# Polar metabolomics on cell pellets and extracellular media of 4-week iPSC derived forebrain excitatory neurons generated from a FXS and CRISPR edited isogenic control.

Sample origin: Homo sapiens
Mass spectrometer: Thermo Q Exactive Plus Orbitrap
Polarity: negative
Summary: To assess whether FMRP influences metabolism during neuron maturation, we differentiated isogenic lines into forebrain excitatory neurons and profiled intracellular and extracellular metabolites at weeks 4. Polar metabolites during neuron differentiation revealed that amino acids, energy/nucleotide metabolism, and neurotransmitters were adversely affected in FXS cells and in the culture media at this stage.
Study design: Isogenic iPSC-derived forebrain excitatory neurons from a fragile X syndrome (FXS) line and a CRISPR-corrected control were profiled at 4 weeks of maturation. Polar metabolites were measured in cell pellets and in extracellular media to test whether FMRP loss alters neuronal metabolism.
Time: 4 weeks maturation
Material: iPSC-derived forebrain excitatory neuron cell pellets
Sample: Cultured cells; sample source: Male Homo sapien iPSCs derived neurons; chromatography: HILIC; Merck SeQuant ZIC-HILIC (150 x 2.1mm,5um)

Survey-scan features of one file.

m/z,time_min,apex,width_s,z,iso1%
164.115,6.57,7.4e4,60,-,-
141.091,6.57,6.9e4,47,-,-
97.044,6.57,6.3e4,10,-,-
340.204,6.57,6.3e4,18,-,-
116.078,6.57,6.0e4,6,-,-
253.145,6.57,5.7e4,11,-,-
265.148,6.57,2.4e5,47,-,-
283.069,6.57,1.2e5,25,1,22
95.979,6.59,4.6e5,43,-,-
119.072,6.59,3.6e5,17,-,-
208.934,6.59,1.2e5,37,-,-
308.013,6.59,1.1e5,26,-,-
170.081,6.59,7.3e4,47,-,-
164.034,6.59,6.5e4,34,-,-
228.000,6.59,6.2e4,17,-,-
406.903,6.59,6.0e4,20,-,-
238.025,6.59,5.7e4,16,-,-
391.155,6.61,2.6e5,17,1,20
154.061,6.61,2.0e5,44,-,-
135.011,6.61,1.9e5,24,-,-
339.094,6.61,1.5e5,18,-,-
133.051,6.61,1.4e5,10,-,-
136.050,6.61,1.1e5,6,-,-
288.073,6.61,9.6e4,14,-,-
203.051,6.61,9.5e4,17,-,-
209.060,6.61,9.3e4,18,-,-
312.172,6.61,9.2e4,63,-,-
258.921,6.61,8.3e4,40,-,-
180.074,6.61,8.3e4,16,-,-
78.966,6.61,8.0e4,46,-,-
144.056,6.61,7.3e4,7,-,-
155.946,6.61,7.2e4,56,-,-
114.063,6.64,3.6e5,17,-,-
216.099,6.64,2.1e5,31,-,-
221.104,6.64,1.8e5,38,-,-
218.022,6.64,1.1e5,19,-,-
421.079,6.64,1.0e5,16,1,16
132.029,6.64,8.4e4,27,-,-
126.055,6.64,7.8e4,89,-,-
165.074,6.64,6.1e4,13,-,-
594.211,6.64,5.5e4,14,1,22
272.078,6.64,5.5e4,10,-,-
114.045,6.66,3.4e5,6,-,-
405.105,6.66,3.2e5,14,1,22
114.043,6.66,2.9e5,11,-,-
175.072,6.66,2.4e5,23,-,-
317.112,6.66,2.3e5,19,-,-
190.035,6.66,1.8e5,43,-,-
114.066,6.66,1.7e5,11,-,-
151.060,6.66,1.5e5,14,-,-
372.094,6.66,1.4e5,13,1,19
246.110,6.66,1.4e5,30,-,-
119.049,6.66,1.1e5,14,-,-
336.899,6.66,8.7e4,27,-,-
165.018,6.66,8.3e4,18,-,-
427.086,6.66,8.0e4,17,1,15
134.060,6.66,6.3e4,20,-,-
96.044,6.66,6.2e4,16,-,-
522.184,6.66,6.1e4,12,1,21
94.976,6.66,5.9e4,6,-,-
174.077,6.66,5.8e4,6,-,-
130.022,6.66,5.5e4,46,-,-
389.143,6.66,2.5e5,13,1,12
586.180,6.66,8.1e4,13,1,36
242.041,6.68,2.1e5,25,1,19
163.039,6.68,2.0e5,10,-,-
134.035,6.68,1.3e5,11,-,-
107.043,6.68,1.1e5,7,-,-
166.061,6.68,9.5e4,24,-,-
198.078,6.68,9.1e4,7,-,-
107.049,6.68,8.7e4,16,-,-
96.984,6.68,8.0e4,30,-,-
187.108,6.68,7.2e4,14,-,-
300.026,6.68,7.1e4,14,-,-
214.072,6.68,6.7e4,6,-,-
173.046,6.68,6.6e4,7,-,-
423.158,6.68,6.4e4,16,-,-
74.992,6.68,6.4e4,13,-,-
341.109,6.68,6.1e4,27,-,-
352.065,6.68,6.0e4,11,-,-
181.063,6.68,5.6e4,6,-,-
124.987,6.68,5.5e4,7,-,-
411.125,6.68,5.5e4,14,-,-
356.028,6.69,6.4e4,13,-,-
112.039,6.71,4.2e5,34,1,7
265.044,6.71,2.2e5,15,-,-
399.097,6.71,2.1e5,14,-,-
205.082,6.71,1.4e5,29,-,-
212.075,6.71,1.3e5,99,-,-
114.019,6.71,9.7e4,9,-,-
180.075,6.71,8.9e4,9,-,-
360.052,6.71,8.4e4,14,-,-
182.070,6.71,8.2e4,10,-,-
208.068,6.71,6.9e4,17,-,-
172.992,6.71,6.8e4,20,-,-
215.092,6.71,5.9e4,23,-,-
385.129,6.71,5.8e4,11,-,-
354.083,6.73,2.0e5,14,-,-
114.068,6.73,9.8e4,6,-,-
171.999,6.73,6.5e4,11,-,-
